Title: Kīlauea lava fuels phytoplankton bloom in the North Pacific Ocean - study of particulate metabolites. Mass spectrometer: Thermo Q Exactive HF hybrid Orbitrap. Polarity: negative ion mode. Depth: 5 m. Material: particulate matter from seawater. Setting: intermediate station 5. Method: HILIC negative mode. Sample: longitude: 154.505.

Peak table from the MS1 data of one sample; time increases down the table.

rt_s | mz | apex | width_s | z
140 | 98.0236 | 1.1e5 | 11 | -
140 | 226.1084 | 9.1e4 | 7 | -
141 | 98.9480 | 1.6e5 | 4 | -
141 | 237.8715 | 1.1e5 | 8 | -
141 | 132.9834 | 9.5e4 | 15 | -
142 | 159.1019 | 1.2e5 | 7 | -
142 | 76.9902 | 1.1e5 | 20 | -
142 | 75.9934 | 8.8e4 | 14 | -
142 | 211.2821 | 7.7e4 | 28 | -
142 | 117.0184 | 7.2e4 | 10 | -
143 | 61.0094 | 9.1e4 | 37 | -
143 | 239.1130 | 7.5e4 | 30 | -
144 | 60.9668 | 1.8e5 | 16 | -
144 | 256.0862 | 1.1e5 | 88 | -
144 | 170.0816 | 6.9e4 | 9 | -
144 | 152.0345 | 6.6e4 | 6 | -
145 | 61.0268 | 1.8e5 | 17 | -
147 | 61.0020 | 2.5e5 | 8 | -
147 | 118.9258 | 1.0e5 | 45 | -
147 | 60.9794 | 9.9e4 | 12 | -
148 | 91.0290 | 1.7e5 | 8 | -
149 | 96.9686 | 1.1e5 | 46 | -
149 | 61.0051 | 1.1e5 | 14 | -
149 | 227.7715 | 1.4e5 | 49 | -
150 | 226.0720 | 1.3e5 | 29 | -
150 | 206.0463 | 8.7e4 | 37 | -
150 | 132.8665 | 7.7e4 | 4 | -
151 | 164.0347 | 1.3e5 | 183 | -
151 | 162.9021 | 1.2e5 | 6 | -
154 | 61.0169 | 9.7e4 | 5 | -
155 | 268.0715 | 1.3e5 | 26 | -
155 | 112.9982 | 1.1e5 | 37 | -
155 | 286.9124 | 9.0e4 | 19 | -
155 | 140.0708 | 4.2e4 | 14 | -
158 | 129.0911 | 8.2e4 | 19 | -
158 | 250.1451 | 7.0e4 | 18 | -
158 | 312.1712 | 5.9e4 | 10 | -
158 | 212.8719 | 5.9e4 | 6 | -
159 | 107.0352 | 2.9e5 | 4 | -
159 | 258.0987 | 2.1e5 | 22 | -
